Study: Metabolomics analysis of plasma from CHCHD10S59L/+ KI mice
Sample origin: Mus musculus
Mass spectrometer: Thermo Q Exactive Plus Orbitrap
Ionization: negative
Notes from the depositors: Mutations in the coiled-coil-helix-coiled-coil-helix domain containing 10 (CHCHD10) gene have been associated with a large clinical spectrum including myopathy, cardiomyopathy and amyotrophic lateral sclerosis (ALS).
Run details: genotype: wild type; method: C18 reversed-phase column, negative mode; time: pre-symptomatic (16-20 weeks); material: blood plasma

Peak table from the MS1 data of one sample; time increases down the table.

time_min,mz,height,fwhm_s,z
0.79,752.858,1.5e5,2,-
0.79,851.805,1.2e5,1,-
0.79,489.937,1.2e5,1,-
0.79,113.925,1.1e5,1,-
0.79,381.101,1.1e5,1,-
0.79,229.023,6.9e5,3,-
0.79,448.960,5.6e5,2,-
0.79,495.893,4.7e5,2,-
0.79,631.868,3.5e5,2,-
0.79,463.945,3.4e5,2,-
0.79,322.014,2.8e5,2,-
0.79,532.921,2.3e5,2,-
0.79,647.842,2.1e5,2,-
0.79,715.830,1.8e5,2,-
0.79,599.921,1.7e5,1,-
0.79,783.818,1.7e5,2,-
0.79,122.024,1.5e5,5,-
0.79,511.995,1.4e5,2,-
0.79,443.879,1.2e5,3,-
0.79,557.924,1.1e5,2,-
0.80,395.958,7.2e5,3,-
0.80,297.011,4.6e5,3,-
0.80,427.905,4.4e5,3,-
0.80,563.880,4.4e5,2,-
0.80,547.907,4.4e5,2,-
0.80,313.114,2.1e5,2,-
0.80,531.933,2.1e5,2,-
0.80,390.001,2.1e5,2,-
0.80,337.988,1.9e5,2,-
0.80,511.867,1.4e5,2,-
0.80,473.963,1.4e5,2,-
0.80,167.043,1.3e5,3,-
0.80,254.026,3.7e5,2,-
0.80,304.003,3.0e5,2,-
0.80,405.975,2.0e5,2,-
0.80,428.034,2.0e5,2,-
0.80,371.990,1.4e5,2,-
0.80,413.929,1.2e5,2,-
0.80,421.949,1.2e5,2,-
0.80,292.059,4.6e5,3,-
0.80,275.956,3.4e5,2,-
0.80,271.004,2.9e5,2,-
0.80,359.918,2.9e5,3,-
0.80,214.033,2.8e5,3,-
0.80,391.967,2.5e5,5,-
0.80,360.047,2.5e5,2,-
0.80,378.051,1.6e5,2,-
0.80,286.102,1.3e5,2,-
0.80,394.025,1.2e5,2,-
0.80,539.914,1.1e5,1,-
0.80,215.053,1.1e5,2,-
0.81,207.968,7.3e5,3,-
0.81,236.015,6.9e5,3,-
0.81,309.023,5.9e5,3,-
0.81,157.011,2.6e5,5,-
0.81,319.977,2.2e5,2,-
0.81,140.011,2.1e5,5,-
0.81,387.964,2.1e5,2,-
0.81,202.012,2.0e5,3,-
0.81,361.036,1.8e5,2,-
0.81,444.008,1.4e5,2,-
0.81,139.000,1.3e5,1,-
0.81,462.013,1.2e5,1,-
0.81,154.061,5.1e5,8,-
0.81,506.064,3.2e5,2,-
0.81,182.063,2.1e5,3,-
0.81,358.847,1.6e5,6,-
0.81,286.979,1.3e5,1,-
0.82,454.050,5.1e5,2,-
0.82,349.999,3.6e5,2,-
0.82,102.055,2.8e5,4,-
0.82,590.025,2.7e5,2,-
0.82,402.012,1.8e5,1,-
0.82,175.072,1.7e5,6,-
0.82,342.873,1.5e5,3,-
0.82,221.066,1.4e5,2,-
0.82,538.012,1.4e5,2,-
0.82,438.076,7.9e5,3,-
0.82,168.027,5.7e5,3,-
0.82,79.956,4.5e5,2,-
0.82,522.038,4.1e5,2,-
0.82,334.025,3.7e5,2,-
0.82,417.987,2.8e5,2,-
0.82,429.010,2.2e5,1,-
0.82,465.920,2.2e5,3,-
0.82,155.045,1.7e5,2,-
0.82,574.051,1.7e5,2,-
0.82,200.889,1.7e5,3,-
0.82,402.165,1.6e5,3,-
0.82,485.974,1.6e5,1,-
0.82,354.048,1.4e5,2,-
0.82,658.013,1.2e5,2,-
0.82,449.099,1.1e5,1,-
0.83,58.005,6.1e5,3,-
0.83,232.026,4.9e5,2,-
0.83,293.037,4.3e5,2,-
0.83,299.118,4.3e5,3,-
0.83,73.028,4.3e5,3,-
0.83,102.956,4.1e5,3,-
0.83,241.023,4.0e5,3,-
0.83,386.063,4.0e5,3,-
0.83,125.006,3.6e5,3,-
0.83,182.056,3.6e5,4,-
0.83,214.023,3.4e5,2,-
0.83,387.165,2.9e5,2,-
0.83,441.980,2.7e5,3,-
0.83,111.019,2.7e5,9,-
0.83,277.059,2.5e5,2,-
0.83,205.052,2.1e5,3,-
0.83,376.999,2.0e5,3,-
0.83,444.986,1.9e5,1,-
0.83,125.035,1.8e5,6,-
0.83,309.011,1.8e5,3,-
0.83,99.007,7.7e5,5,-
0.83,480.019,7.2e5,4,1
0.83,502.002,4.4e5,4,-
0.83,381.111,4.3e5,2,-
0.83,266.037,4.2e5,3,-
0.83,112.015,4.1e5,3,-
0.83,361.025,3.4e5,2,-
0.83,310.115,3.2e5,3,-
0.83,168.042,2.7e5,4,-
0.83,99.044,2.6e5,4,-
0.83,103.039,2.3e5,6,-
0.83,349.095,2.1e5,1,-
0.83,457.954,1.9e5,4,-
0.83,268.104,1.8e5,2,-
0.83,311.110,1.6e5,4,-
0.83,282.037,1.5e5,3,-
0.83,282.011,1.4e5,2,-
0.83,252.904,1.2e5,2,-
0.83,318.081,1.1e5,2,-
0.84,184.915,5.6e5,5,-
0.84,171.945,5.0e5,5,-
0.84,339.141,4.9e5,3,-
0.84,228.064,3.7e5,3,-
0.84,374.032,3.5e5,3,-
0.84,375.103,3.5e5,2,-
0.84,547.170,2.8e5,4,-
0.84,345.961,2.4e5,4,-
0.84,517.975,2.3e5,4,-
0.84,221.030,2.2e5,2,-
0.84,449.946,2.0e5,2,-
0.84,145.838,1.9e5,3,-
0.84,320.076,1.8e5,2,-
0.84,382.093,1.6e5,3,-
0.84,306.089,1.6e5,2,-
0.84,105.018,1.6e5,2,-
0.84,81.033,1.5e5,2,-
0.84,378.037,1.5e5,3,-
0.84,83.013,6.7e5,3,-
0.84,307.085,5.8e5,3,-
0.84,354.152,5.4e5,3,-
0.84,250.093,3.0e5,2,-
0.84,441.936,2.6e5,2,-
0.84,311.130,2.4e5,2,-
0.84,104.927,2.3e5,6,-
0.84,227.077,2.1e5,3,-
0.84,403.037,2.0e5,2,-
0.84,414.165,1.3e5,2,-
0.84,74.023,1.1e5,3,-
0.84,163.049,4.0e5,3,-
0.84,115.039,3.9e5,3,-
0.84,175.024,3.9e5,4,-
0.84,293.012,3.3e5,1,-
0.84,312.131,2.4e5,2,-
0.84,104.953,1.8e5,5,-
0.84,228.069,1.5e5,3,-
0.85,373.949,5.3e5,2,-
0.85,285.082,4.2e5,3,-
0.85,357.975,3.2e5,3,-
0.85,334.039,2.8e5,2,-
0.85,151.060,2.4e5,2,-
0.85,97.028,2.4e5,4,-
0.85,479.103,2.3e5,3,-
0.85,139.984,2.2e5,4,-
0.85,316.983,1.9e5,2,-
0.85,373.992,1.7e5,4,-
0.85,340.125,1.7e5,1,-
0.85,147.048,1.7e5,4,-
0.85,414.975,5.2e5,2,-
0.85,410.036,4.1e5,4,-
0.85,114.030,3.5e5,3,-
0.85,350.013,3.3e5,2,-
0.85,107.034,3.3e5,1,-
0.85,133.013,3.2e5,5,-
0.85,267.084,3.1e5,2,-
0.85,301.009,3.0e5,1,-
0.85,178.993,2.7e5,3,-
0.85,300.082,2.7e5,2,-
0.85,527.052,2.1e5,2,-
0.85,89.044,2.1e5,5,-
0.85,427.089,2.1e5,1,-
0.85,111.008,2.1e5,4,-
0.85,276.997,2.0e5,2,-
0.85,175.091,1.8e5,3,-
0.85,329.011,1.8e5,3,-
0.85,414.140,1.8e5,2,-
0.85,351.141,1.7e5,4,-
0.85,353.157,1.7e5,3,-
